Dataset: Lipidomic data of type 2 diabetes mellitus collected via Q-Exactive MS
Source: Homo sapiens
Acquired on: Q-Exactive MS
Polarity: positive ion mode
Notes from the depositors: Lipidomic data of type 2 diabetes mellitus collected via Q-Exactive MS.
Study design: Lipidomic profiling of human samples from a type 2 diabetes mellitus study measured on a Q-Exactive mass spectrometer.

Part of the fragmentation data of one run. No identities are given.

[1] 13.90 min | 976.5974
86.0970 (163)
125.0000 (90)
184.0733 (999)
782.5689 (283)
783.5720 (51)

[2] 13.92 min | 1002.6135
86.0970 (171)
124.9999 (102)
184.0733 (999)
808.5848 (290)
809.5888 (49)

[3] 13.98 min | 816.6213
60.0816 (36)
86.0970 (163)
124.9998 (90)
184.0733 (999)
185.0769 (23)
758.5693 (149)
759.5749 (27)

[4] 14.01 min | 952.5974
86.0970 (159)
124.9999 (88)
184.0732 (999)
185.0768 (21)
758.5692 (261)
759.5720 (46)

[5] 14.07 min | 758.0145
60.0816 (29)
86.0970 (169)
125.0000 (86)
184.0733 (999)

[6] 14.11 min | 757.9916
60.0816 (35)
86.0970 (172)
124.9999 (95)
184.0732 (999)

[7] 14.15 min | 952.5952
86.0970 (167)
124.9999 (98)
184.0732 (999)
758.5689 (267)
759.5715 (47)

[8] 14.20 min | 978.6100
86.0969 (160)
124.9998 (97)
184.0731 (999)
784.5842 (266)
785.5874 (53)

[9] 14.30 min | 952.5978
86.0970 (154)
124.9999 (85)
184.0733 (999)
758.5690 (270)
759.5715 (54)

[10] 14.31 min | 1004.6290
86.0970 (160)
124.9999 (98)
184.0732 (999)
185.0769 (55)
809.5884 (75)
810.5989 (252)
811.6018 (51)

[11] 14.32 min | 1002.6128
71.0737 (22)
86.0970 (170)
125.0000 (102)
184.0733 (999)
808.5847 (298)
809.5868 (52)

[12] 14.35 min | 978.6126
86.0970 (167)
124.9999 (92)
184.0732 (999)
784.5844 (276)
785.5876 (54)

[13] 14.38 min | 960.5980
86.0969 (172)
124.9998 (107)
184.0732 (999)
766.5734 (270)
767.5761 (50)

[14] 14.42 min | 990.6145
86.0970 (179)
124.9999 (105)
184.0733 (999)
185.0766 (22)
796.5844 (278)
797.5884 (47)

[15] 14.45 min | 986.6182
86.0970 (173)
124.9999 (98)
184.0733 (999)
792.5896 (286)
793.5923 (53)

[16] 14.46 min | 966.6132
86.0970 (152)
125.0000 (84)
184.0733 (999)
185.0773 (36)
772.5848 (288)
773.5884 (51)

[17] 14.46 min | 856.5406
60.0816 (35)
86.0970 (193)
124.9999 (108)
184.0733 (999)
185.0770 (45)
856.5355 (87)

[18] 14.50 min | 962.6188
86.0970 (153)
124.9999 (93)
184.0731 (999)
185.0768 (21)
768.5891 (277)
769.5934 (58)

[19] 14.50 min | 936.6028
86.0970 (148)
124.9999 (86)
184.0732 (999)
742.5737 (253)
743.5765 (47)

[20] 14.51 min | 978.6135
86.0970 (162)
125.0003 (88)
184.0733 (999)
784.5835 (236)
785.5884 (64)

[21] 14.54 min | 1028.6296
86.0970 (180)
124.9999 (107)
184.0732 (999)
834.6000 (311)
835.6035 (65)

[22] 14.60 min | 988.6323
86.0970 (162)
98.9848 (38)
124.9999 (104)
184.0733 (999)
185.0767 (24)
794.6046 (287)
795.6041 (65)
834.6005 (49)
835.6019 (36)

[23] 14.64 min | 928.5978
86.0969 (143)
124.9999 (80)
184.0731 (999)
185.0766 (20)
734.5685 (235)
735.5735 (36)

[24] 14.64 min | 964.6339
86.0970 (153)
124.9999 (87)
184.0733 (999)
185.0770 (24)
770.6053 (257)
771.6061 (52)

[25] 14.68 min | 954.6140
86.0970 (154)
124.9999 (92)
184.0732 (999)
760.5840 (280)
761.5871 (48)

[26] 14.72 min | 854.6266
60.0816 (30)
86.0970 (171)
124.9998 (103)
184.0732 (999)
854.6266 (95)

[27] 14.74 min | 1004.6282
86.0970 (170)
124.9999 (102)
184.0732 (999)
810.5999 (304)
811.6036 (57)

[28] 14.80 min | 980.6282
86.0969 (160)
124.9999 (95)
184.0731 (999)
786.5995 (281)
787.6024 (47)

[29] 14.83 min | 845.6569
60.0816 (33)
86.0970 (178)
125.0000 (103)
184.0732 (999)
185.0769 (51)
786.6035 (55)
787.6057 (46)

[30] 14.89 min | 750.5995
60.0816 (24)
81.0704 (24)
86.0970 (152)
124.9999 (74)
184.0732 (999)
185.0767 (54)
359.2577 (25)
387.2884 (48)
496.3395 (138)
718.5738 (27)

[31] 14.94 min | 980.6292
86.0970 (160)
125.0000 (90)
184.0733 (999)
786.6003 (300)
787.6033 (57)

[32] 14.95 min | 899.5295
116.9682 (893)
134.9786 (84)
152.9892 (39)
184.0734 (80)
195.0361 (999)
196.0394 (26)
237.0828 (862)
238.0861 (32)

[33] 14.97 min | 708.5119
327.0773 (293)
383.1405 (457)
439.2028 (602)
495.2656 (999)
496.2690 (129)
551.3286 (448)
607.3903 (321)
663.4531 (889)
664.4557 (167)
708.5126 (240)

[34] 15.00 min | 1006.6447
86.0969 (161)
124.9998 (99)
184.0731 (999)
812.6152 (306)
813.6182 (55)

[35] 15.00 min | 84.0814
53.0030 (272)
55.0551 (999)
78.9412 (62)
84.0814 (631)

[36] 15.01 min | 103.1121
53.0031 (338)
58.0660 (60)
59.0499 (70)
60.0452 (186)
60.0533 (98)
61.0292 (999)
67.9899 (33)
74.0973 (110)
84.0815 (35)
92.0204 (167)

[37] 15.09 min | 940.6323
86.0970 (156)
124.9999 (91)
184.0733 (999)
185.0768 (30)
746.6055 (235)
747.6089 (46)

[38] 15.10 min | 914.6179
86.0970 (141)
124.9999 (81)
184.0732 (999)
185.0767 (22)
720.5896 (234)
721.5919 (41)

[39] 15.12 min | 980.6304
86.0970 (152)
124.9999 (88)
184.0733 (999)
185.0769 (27)
786.5997 (286)
787.6023 (50)

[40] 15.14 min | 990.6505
86.0970 (169)
124.9999 (102)
184.0732 (999)
185.0765 (22)
796.6205 (296)
797.6245 (62)

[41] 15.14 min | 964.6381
86.0970 (173)
124.9999 (95)
184.0733 (999)
770.6050 (278)
771.6091 (64)

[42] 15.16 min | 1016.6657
86.0970 (185)
104.1073 (21)
124.9999 (104)
184.0733 (999)
822.6364 (321)
823.6401 (68)

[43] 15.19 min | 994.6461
86.0970 (161)
124.9999 (97)
184.0732 (999)
185.0767 (36)
799.6381 (23)
800.6157 (285)
801.6185 (54)

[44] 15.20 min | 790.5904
86.0970 (200)
116.9682 (122)
184.0732 (999)
185.0768 (193)
242.2475 (166)
280.2632 (288)
298.2737 (327)
316.2846 (131)
596.5610 (836)
597.5640 (147)

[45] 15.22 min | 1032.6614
86.0970 (194)
92.0216 (28)
124.9999 (105)
184.0732 (999)
838.6307 (334)
839.6346 (69)

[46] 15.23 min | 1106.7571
92.0213 (54)
250.2522 (75)
262.2526 (999)
263.2558 (64)
280.2631 (101)
584.5745 (51)
602.5868 (380)
603.5898 (55)
926.6854 (53)
1088.7429 (160)

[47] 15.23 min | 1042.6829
86.0970 (172)
124.9999 (97)
184.0732 (999)
596.5614 (35)
848.6517 (293)
849.6531 (67)

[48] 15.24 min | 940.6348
86.0969 (156)
125.0000 (72)
184.0733 (999)
185.0775 (25)
746.6049 (232)
747.6067 (51)

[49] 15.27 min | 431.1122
116.9682 (999)
134.9788 (42)
152.9885 (35)
165.0912 (24)
184.0737 (92)
195.0361 (950)
237.0827 (866)
238.0851 (27)

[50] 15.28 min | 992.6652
86.0970 (137)
92.0203 (31)
124.9999 (93)
184.0733 (999)
185.0761 (47)
797.6232 (64)
798.6352 (232)
799.6435 (36)

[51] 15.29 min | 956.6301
86.0970 (155)
124.9999 (90)
184.0732 (999)
185.0766 (21)
762.5999 (272)
763.6030 (44)

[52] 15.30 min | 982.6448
86.0970 (156)
124.9999 (90)
184.0732 (999)
185.0768 (20)
788.6158 (278)
789.6188 (57)

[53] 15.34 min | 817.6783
60.0816 (38)
86.0969 (183)
87.1002 (27)
124.9998 (107)
184.0732 (999)
185.0767 (157)
186.0777 (75)

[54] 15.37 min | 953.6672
86.0970 (142)
124.9999 (86)
184.0733 (999)
759.6371 (164)
760.6397 (30)

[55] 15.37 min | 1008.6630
86.0970 (157)
124.9999 (103)
184.0732 (999)
185.0768 (64)
186.0780 (22)
813.6730 (39)
814.6310 (239)
815.6333 (53)

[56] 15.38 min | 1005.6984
86.0970 (147)
124.9999 (94)
184.0732 (999)
811.6686 (180)
812.6722 (27)

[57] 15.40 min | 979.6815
86.0970 (136)
124.9999 (88)
184.0733 (999)
785.6525 (163)
786.6551 (26)

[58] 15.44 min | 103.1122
53.0031 (340)
58.0658 (37)
59.0500 (121)
60.0452 (322)
60.0532 (73)
61.0292 (999)
62.0326 (29)
65.0451 (29)
74.0971 (122)
92.0232 (206)

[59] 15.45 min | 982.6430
86.0970 (154)
125.0000 (99)
184.0733 (999)
185.0769 (86)
186.0777 (37)
787.6659 (43)
788.6148 (189)
789.6181 (41)

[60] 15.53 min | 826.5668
60.0816 (36)
86.0970 (174)
116.9682 (412)
124.9999 (103)
184.0732 (999)
185.0768 (120)
195.0360 (539)
334.2498 (26)
632.5375 (106)

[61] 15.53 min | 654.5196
242.2479 (37)
280.2635 (72)
298.2742 (54)
316.2848 (29)
320.2560 (117)
356.2329 (24)
596.5597 (32)
618.5432 (564)
619.5463 (78)
654.5195 (999)

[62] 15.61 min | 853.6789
86.0970 (297)
125.0000 (116)
146.9816 (105)
184.0733 (999)
185.0768 (115)
186.0776 (56)
670.6100 (223)
671.6144 (44)
794.6021 (44)
853.6744 (234)

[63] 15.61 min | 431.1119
92.0236 (32)
116.9682 (971)
134.9787 (84)
152.9892 (37)
195.0361 (999)
237.0828 (758)

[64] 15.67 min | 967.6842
86.0970 (144)
124.9999 (90)
184.0732 (999)
185.0768 (23)
772.6185 (22)
773.6512 (159)
774.6509 (36)

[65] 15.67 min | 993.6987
86.0969 (143)
124.9998 (90)
184.0731 (999)
799.6669 (161)
800.6689 (42)

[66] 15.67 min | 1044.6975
86.0970 (157)
124.9999 (107)
184.0732 (999)
850.6671 (289)
851.6702 (66)

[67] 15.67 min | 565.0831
89.0603 (50)
116.9682 (635)
159.0149 (40)
195.0360 (999)
268.9498 (65)
282.2786 (103)
310.3109 (128)
310.9979 (56)
329.0065 (96)
371.0540 (697)

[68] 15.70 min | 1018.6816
86.0970 (153)
124.9999 (98)
184.0732 (999)
195.0363 (26)
824.6520 (283)
825.6568 (58)

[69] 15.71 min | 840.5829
74.0608 (39)
86.0970 (184)
116.9682 (360)
125.0000 (89)
184.0733 (999)
185.0770 (55)
195.0360 (398)
316.2408 (39)
646.5532 (228)
647.5590 (35)

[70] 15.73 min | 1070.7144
86.0970 (178)
124.9999 (106)
184.0732 (999)
876.6832 (324)
877.6863 (61)

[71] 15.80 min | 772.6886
86.0970 (82)
116.9682 (124)
124.9999 (44)
184.0732 (530)
195.0360 (137)
237.0827 (120)
284.3307 (45)
536.6127 (999)
537.6158 (148)

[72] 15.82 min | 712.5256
95.0859 (34)
152.0319 (19)
360.2518 (15)
378.2619 (68)
420.3065 (22)
450.3184 (21)
658.5378 (30)
676.5477 (360)
677.5507 (68)
712.5251 (999)

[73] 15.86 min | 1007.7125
86.0970 (151)
124.9999 (99)
184.0732 (999)
813.6837 (183)
814.6864 (37)

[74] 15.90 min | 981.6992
86.0970 (139)
124.9999 (88)
184.0732 (999)
787.6683 (183)
788.6707 (35)

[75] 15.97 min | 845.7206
60.0816 (43)
86.0970 (183)
124.9999 (85)
184.0733 (999)
185.0769 (120)
186.0779 (44)
787.6727 (45)

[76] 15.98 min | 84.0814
50.9247 (57)
53.0031 (348)
55.0552 (999)
84.0814 (429)

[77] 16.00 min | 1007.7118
86.0970 (150)
124.9999 (89)
184.0732 (999)
813.6837 (174)
814.6863 (33)

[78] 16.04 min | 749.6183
59.0612 (322)
60.0816 (999)
81.0706 (22)
100.0398 (20)
184.0733 (112)
374.2462 (22)
392.2557 (89)
406.2714 (56)
672.5324 (65)

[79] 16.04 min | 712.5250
71.0863 (19)
81.0705 (21)
92.0221 (11)
95.0860 (19)
378.2602 (68)
394.2529 (16)
396.2610 (21)
676.5482 (526)
677.5513 (105)
712.5251 (999)

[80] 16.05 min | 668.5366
92.0199 (39)
262.2527 (31)
280.2643 (41)
334.2712 (59)
370.2487 (17)
370.2962 (73)
600.5322 (52)
632.5587 (374)
633.5643 (59)
668.5347 (999)

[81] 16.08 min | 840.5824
60.0452 (39)
86.0970 (128)
116.9682 (861)
124.9999 (83)
184.0733 (766)
195.0360 (999)
316.2402 (47)
348.2666 (61)
646.5535 (293)
647.5560 (57)

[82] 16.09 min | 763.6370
59.0612 (999)
60.0816 (725)
100.0398 (42)
132.0654 (24)
136.0161 (23)
184.0733 (54)
374.2453 (49)
406.2715 (165)
686.5497 (26)
704.5569 (25)

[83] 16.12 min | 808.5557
86.0970 (28)
116.9682 (742)
134.9784 (29)
146.9816 (26)
152.9891 (24)
184.0734 (61)
195.0361 (999)
196.0395 (22)
334.2505 (41)
614.5273 (121)

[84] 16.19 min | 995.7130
86.0970 (143)
125.0000 (93)
184.0733 (999)
801.6838 (172)
802.6870 (38)

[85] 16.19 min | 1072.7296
86.0970 (168)
124.9999 (106)
184.0733 (999)
878.6990 (319)
879.7027 (72)

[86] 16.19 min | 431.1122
92.0187 (50)
92.0250 (22)
116.9682 (999)
134.9789 (79)
152.9891 (51)
195.0361 (983)
237.0828 (801)
238.0866 (20)

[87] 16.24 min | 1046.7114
86.0970 (174)
124.9999 (108)
184.0734 (999)
852.6838 (336)
853.6876 (70)

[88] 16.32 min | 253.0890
59.0612 (999)
92.0215 (65)
108.9269 (565)
116.9683 (512)
126.9372 (90)
132.9629 (155)
150.9556 (48)
168.9840 (442)
193.0029 (59)
195.0361 (465)

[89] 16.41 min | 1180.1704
92.0218 (35)
564.6438 (999)
565.6471 (709)
566.6512 (158)
834.6705 (23)
835.1710 (22)

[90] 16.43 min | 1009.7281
86.0970 (147)
124.9999 (94)
184.0732 (999)
815.6997 (184)
816.7020 (32)

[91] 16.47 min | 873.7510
86.0970 (159)
124.9999 (91)
184.0733 (999)
185.0770 (100)
186.0781 (44)
815.6990 (61)

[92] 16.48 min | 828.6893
86.0970 (165)
124.9999 (91)
184.0732 (999)
252.2682 (77)
264.2682 (413)
282.2792 (31)
630.6187 (54)
648.6288 (61)
810.6804 (53)
828.6846 (62)

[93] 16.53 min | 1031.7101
86.0970 (183)
93.0774 (39)
146.9817 (209)
308.2949 (83)
654.6154 (636)
655.6172 (100)
778.6078 (229)
779.6086 (36)
837.6812 (999)
838.6859 (163)

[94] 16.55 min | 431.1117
116.9682 (999)
134.9787 (83)
152.9892 (46)
195.0361 (980)
196.0392 (22)
237.0828 (769)
238.0866 (27)

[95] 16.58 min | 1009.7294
86.0970 (145)
124.9999 (86)
184.0732 (999)
185.0767 (20)
815.6993 (194)
816.7033 (37)

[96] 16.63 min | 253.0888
59.0612 (999)
90.9166 (27)
108.9269 (410)
116.9682 (466)
126.9371 (75)
132.9630 (109)
150.9563 (29)
168.9839 (307)
195.0361 (441)
211.0313 (37)

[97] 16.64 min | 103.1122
53.0031 (269)
58.0659 (151)
59.0499 (116)
60.0453 (220)
60.0533 (110)
60.0817 (40)
61.0292 (999)
72.0814 (35)
74.0972 (399)
92.0214 (73)

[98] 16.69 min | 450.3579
57.0706 (46)
59.0612 (150)
60.0816 (999)
71.0863 (94)
85.1017 (44)
86.1051 (21)
149.0233 (292)
150.0267 (41)

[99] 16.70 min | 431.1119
92.0226 (30)
116.9682 (948)
134.9785 (66)
152.9885 (37)
195.0361 (999)
196.0389 (24)
237.0827 (753)
238.0863 (25)

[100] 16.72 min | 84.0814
53.0030 (249)
55.0551 (999)
61.9266 (40)
84.0811 (337)
